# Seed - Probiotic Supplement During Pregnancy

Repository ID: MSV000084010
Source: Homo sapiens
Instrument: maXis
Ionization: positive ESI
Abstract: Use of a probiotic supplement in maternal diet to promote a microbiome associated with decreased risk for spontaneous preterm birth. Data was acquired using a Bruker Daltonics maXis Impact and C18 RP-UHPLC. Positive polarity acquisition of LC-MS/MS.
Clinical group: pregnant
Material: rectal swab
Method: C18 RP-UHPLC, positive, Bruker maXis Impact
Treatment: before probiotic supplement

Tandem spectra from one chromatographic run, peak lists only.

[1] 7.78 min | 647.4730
m/z           norm. int.
===========================
647.4731      100
645.4545      3
645.4056      1
644.4520      1
337.1050      1
177.1138      1
129.0169      1

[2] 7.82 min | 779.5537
m/z           norm. int.
===========================
779.5555      100
777.5328      6
776.5189      5
775.5244      4
531.2588      1
337.1036      3
89.0595       2

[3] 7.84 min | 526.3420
m/z           norm. int.
===========================
526.3431      100
524.3452      74
523.3305      18
465.3356      35
375.1764      65
95.0877       22

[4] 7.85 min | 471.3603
m/z           norm. int.
===========================
471.3672      100
469.3387      1
469.2851      1
455.3467      2
454.3411      7
453.3388      24
436.3313      1
435.3296      1
427.3469      1
426.3404      3
425.3433      7
408.3335      1
407.3291      1
397.3481      1
384.3370      2
383.3330      10
367.3019      1
366.2884      1
365.3201      1
351.2672      1
299.2545      1
293.1853      1
259.2075      1
229.1625      1
213.1622      1
177.1294      1
171.1120      1
161.0981      1
159.1168      1
151.1499      1
149.1312      1
137.1310      1
135.1180      1
123.0834      1
95.0862       1
81.0691       1

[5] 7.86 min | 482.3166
m/z           norm. int.
===========================
482.3155      100
479.3212      7
441.2269      9
413.3317      4
389.8306      5
375.1711      24
319.1084      5
263.0480      7

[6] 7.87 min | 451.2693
m/z           norm. int.
===========================
451.2675      100
449.3058      6
435.3300      4
425.3298      3
395.2090      6
383.3220      5
367.3013      4
163.1522      3
133.0853      6
89.0575       4

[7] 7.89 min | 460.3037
m/z           norm. int.
===========================
460.3006      23
458.3567      37
457.3524      100
441.3762      4
440.3575      11
439.3578      14
422.3436      7
421.3541      9
383.3117      5
297.2262      4
159.1213      4
145.0995      4
135.1172      6
133.1040      7
121.1015      5
119.0824      4

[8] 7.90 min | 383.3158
m/z           norm. int.
===========================
383.3152      100
381.3320      18
381.1372      1
364.3219      2
363.3194      4
347.2881      3
145.0449      5
131.0239      1
129.0450      3
127.0330      2

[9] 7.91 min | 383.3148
m/z           norm. int.
===========================
383.3156      100
381.3314      17
363.3258      3
145.0420      3
129.0481      4
127.0308      2
111.0398      2

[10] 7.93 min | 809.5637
m/z           norm. int.
===========================
809.5640      100
807.5436      3
807.4869      1
806.5650      1
353.2620      1

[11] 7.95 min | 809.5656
m/z           norm. int.
===========================
809.5647      100
807.5505      12
807.4473      6
806.5646      5
806.5110      4
483.3426      5
337.1111      3
184.0795      4

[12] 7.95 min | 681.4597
m/z           norm. int.
===========================
681.4575      100
679.4413      13
678.4911      19
613.4214      2
531.3893      2
366.1354      3
365.1371      9
337.1118      3
213.1118      2

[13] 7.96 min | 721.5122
m/z           norm. int.
===========================
721.5111      100
719.4703      1

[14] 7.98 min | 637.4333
m/z           norm. int.
===========================
637.4325      100
635.4672      8
635.3787      3
634.4614      19
633.4632      2
490.3640      1

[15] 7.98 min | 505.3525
m/z           norm. int.
===========================
505.3526      100
503.3835      7
503.3397      3
503.2996      2
502.3792      12
467.3559      1
463.3228      1
449.3051      2
428.3452      1
427.3386      2
337.1610      3
225.1080      1
169.1196      1
156.0769      1
111.0422      2

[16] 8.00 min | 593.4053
m/z           norm. int.
===========================
593.4042      100
591.4368      6
591.3935      3
591.3203      1
590.4361      17
429.3760      1
425.2196      1
412.3670      2
411.3641      7
219.0657      1
133.0888      1

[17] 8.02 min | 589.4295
m/z           norm. int.
===========================
589.4312      100
587.4131      1
411.3633      1
393.3530      1

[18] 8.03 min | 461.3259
m/z           norm. int.
===========================
461.3257      100
459.3580      2
459.3028      2
458.3606      13
441.3717      2
440.3709      4
423.3504      2
422.3505      11
405.3368      1
384.3163      6
383.3141      35
333.1661      3
293.1423      3
272.2065      2
215.1407      2
194.1632      2
187.1456      1
175.1482      3
161.0627      1
147.0693      1
142.0597      2
133.1018      1
123.1174      1

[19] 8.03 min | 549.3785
m/z           norm. int.
===========================
549.3787      100
547.4085      6
547.3644      7
546.4064      16
515.3388      2
485.2555      2
471.3584      1
422.2682      1
399.3067      1
381.1880      1
142.0581      1

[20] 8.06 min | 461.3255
m/z           norm. int.
===========================
461.3249      100
459.3604      4
459.2873      4
458.3521      15
440.3643      3
423.3469      2
422.3507      11
383.3164      5
293.1369      2
216.1467      2
187.1435      2
135.1156      4
133.1009      2
131.0866      2
111.0420      2
95.0856       2

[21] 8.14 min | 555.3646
m/z           norm. int.
===========================
555.3642      100
553.8577      7
553.4133      10
553.3640      15
493.3235      8
261.1429      11

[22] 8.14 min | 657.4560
m/z           norm. int.
===========================
657.4569      100
655.4424      9
655.2970      1
654.4300      2
653.9438      2
529.2886      2
349.2682      1
138.0813      1

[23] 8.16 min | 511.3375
m/z           norm. int.
===========================
511.3362      100
509.3384      6
508.3344      2
494.3388      5
493.3333      9
397.2708      2
347.2137      2
337.1056      2
283.2699      2
209.1140      2
194.9411      4

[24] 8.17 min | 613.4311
m/z           norm. int.
===========================
613.4320      100
611.4130      13
611.3504      4
610.9035      1
610.4117      4
610.3434      6
610.2897      1
609.9081      2
549.3808      1
413.3750      1
412.3620      2
394.3583      4
317.1784      2

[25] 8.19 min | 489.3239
m/z           norm. int.
===========================
489.3231      100
487.3601      15
487.2850      4
486.3845      7
469.3301      2
450.3097      3
449.2998      4
445.3310      4
211.0934      4
135.1167      2

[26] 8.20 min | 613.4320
m/z           norm. int.
===========================
613.4295      100
611.4128      10
611.3513      5
611.3057      4
610.3463      7
610.3016      1
609.9037      2
317.1709      2
284.2624      2
279.2353      2
137.1308      2

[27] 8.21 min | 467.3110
m/z           norm. int.
===========================
467.3111      100
465.3278      7
464.3197      5
160.1177      3
124.9349      3
123.1209      3

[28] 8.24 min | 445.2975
m/z           norm. int.
===========================
445.2972      84
443.3210      100
442.3514      24
424.3321      34
354.2857      18
286.1842      19
191.1080      21
190.1688      14
157.1043      22
133.0983      24
91.0541       15

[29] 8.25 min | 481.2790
m/z           norm. int.
===========================
481.2784      100
479.3408      21
443.3168      14
425.2179      17
423.3316      5

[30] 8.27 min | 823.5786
m/z           norm. int.
===========================
823.5781      100
821.5623      1
820.5532      1
764.5236      1

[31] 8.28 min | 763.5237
m/z           norm. int.
===========================
763.5219      100
761.5424      13
760.5118      15
705.3905      5

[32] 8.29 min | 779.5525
m/z           norm. int.
===========================
779.5522      100
777.5229      1
776.4751      1

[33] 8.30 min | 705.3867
m/z           norm. int.
===========================
705.3853      100
703.4960      2
702.4846      2
586.4449      1
585.4338      2
365.1386      1
133.0868      1
89.0597       1

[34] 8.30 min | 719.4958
m/z           norm. int.
===========================
719.4953      100
717.5142      15
716.9716      4
716.4940      8
661.3571      3
337.0995      2

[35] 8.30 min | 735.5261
m/z           norm. int.
===========================
735.5266      100
733.5164      1

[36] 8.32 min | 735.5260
m/z           norm. int.
===========================
735.5259      100
733.4889      1
732.5072      1

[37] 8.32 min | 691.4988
m/z           norm. int.
===========================
691.5004      100
689.4789      1
689.3703      1

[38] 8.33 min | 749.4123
m/z           norm. int.
===========================
749.4141      100
747.5631      2
747.5225      2
747.4642      1
746.5172      2
746.4485      1
707.4674      1
691.4944      3
629.4559      1
365.1374      2
133.0856      2

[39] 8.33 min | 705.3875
m/z           norm. int.
===========================
705.3863      100
703.5086      8
703.4515      6
702.4921      3
585.4493      3
89.0614       5

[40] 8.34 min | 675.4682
m/z           norm. int.
===========================
675.4730      100
673.4910      22
673.4443      20
672.9456      19
672.4686      16
672.4431      16
365.1341      6
337.0910      5
